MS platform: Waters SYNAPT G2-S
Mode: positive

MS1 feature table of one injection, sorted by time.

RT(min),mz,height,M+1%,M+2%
6.24,818.607,2.0e2,-,-
6.24,572.796,1.8e2,-,-
6.24,114.091,1.8e2,-,-
6.24,223.907,1.4e2,-,-
6.24,233.185,1.4e2,-,-
6.24,218.867,1.3e2,-,-
6.26,213.178,2.5e3,27,-
6.26,459.351,1.5e3,28,-
6.26,246.148,1.3e3,31,-
6.26,435.332,8.9e2,31,-
6.26,653.498,8.5e2,192,-
6.26,784.191,8.4e2,-,-
6.26,560.571,8.0e2,-,-
6.26,784.399,7.5e2,-,-
6.26,784.595,6.9e2,-,-
6.26,227.677,6.7e2,-,-
6.26,629.335,6.5e2,35,-
6.26,537.295,5.8e2,-,-
6.26,560.427,5.7e2,-,-
6.26,560.716,5.1e2,-,-
6.26,163.644,4.5e2,36,-
6.26,326.279,4.2e2,-,-
6.26,783.996,3.5e2,-,-
6.26,624.378,3.4e2,-,-
6.26,343.306,3.1e2,-,-
6.26,645.308,2.8e2,-,-
6.26,498.400,2.8e2,-,-
6.26,172.153,2.1e2,-,-
6.26,572.624,2.0e2,-,-
6.26,277.096,1.9e2,-,-
6.26,196.003,1.6e2,-,-
6.26,194.937,1.6e2,-,-
6.26,458.349,1.5e2,-,-
6.27,653.663,1.6e3,74,-
6.27,296.151,1.6e3,23,-
6.27,653.820,6.4e2,152,-
6.27,326.161,4.3e2,-,-
6.27,785.000,3.3e2,-,-
6.27,293.143,3.2e2,-,-
6.27,669.670,2.8e2,-,-
6.27,611.324,2.7e2,-,-
6.27,613.156,2.2e2,-,-
6.27,686.946,2.0e2,-,-
6.27,276.898,1.7e2,-,-
6.27,284.895,1.5e2,-,-
6.27,199.943,1.3e2,-,-
6.27,168.924,1.3e2,-,-
6.27,105.954,1.2e2,-,-
6.27,288.924,1.2e2,-,-
6.27,180.990,1.1e2,-,-
6.29,239.089,2.9e3,15,-
6.29,564.357,2.0e3,30,-
6.29,585.288,1.9e3,29,17
6.29,547.332,1.4e3,32,-
6.29,592.389,1.1e3,32,-
6.29,100.112,5.4e2,-,-
6.29,548.333,4.0e2,-,-
6.29,551.449,2.8e2,-,-
6.29,209.115,1.9e2,-,-
6.29,652.407,1.3e2,-,-
6.31,173.079,7.2e2,-,-
6.31,650.994,3.6e2,-,-
6.31,781.201,2.4e2,-,-
6.31,143.959,1.2e2,-,-
6.31,196.133,1.0e2,-,-
6.32,451.251,1.5e3,30,-
6.32,446.295,7.2e2,-,-
6.32,467.226,5.1e2,-,-
6.32,780.598,4.9e2,-,-
6.32,465.230,4.8e2,-,-
6.32,650.832,4.2e2,59,-
6.32,155.071,4.2e2,-,-
6.32,780.793,4.2e2,-,-
6.32,780.996,3.7e2,-,-
6.32,780.588,2.9e2,-,-
6.32,474.325,2.5e2,-,-
6.32,852.403,2.2e2,-,-
6.32,280.870,2.2e2,-,-
6.35,122.019,7.6e2,-,-
6.35,583.292,3.3e2,-,-
6.35,361.148,3.1e2,-,-
6.35,172.977,2.1e2,-,-
6.35,170.989,2.0e2,-,-
6.35,233.072,1.4e2,-,-
6.35,126.968,1.3e2,-,-
6.37,348.175,6.2e2,-,-
6.37,650.666,5.2e2,48,-
6.37,630.116,3.7e2,-,-
6.37,653.336,3.2e2,-,-
6.37,629.920,2.8e2,-,-
6.37,248.900,2.3e2,-,-
6.37,356.162,2.0e2,-,-
6.37,210.945,1.9e2,-,-
6.37,295.894,1.4e2,-,-
6.39,588.409,7.4e2,-,-
6.39,271.151,6.7e2,-,-
6.39,673.360,6.6e2,-,-
6.39,689.334,3.2e2,-,-
6.39,139.963,1.8e2,-,-
6.39,566.426,1.6e2,-,-
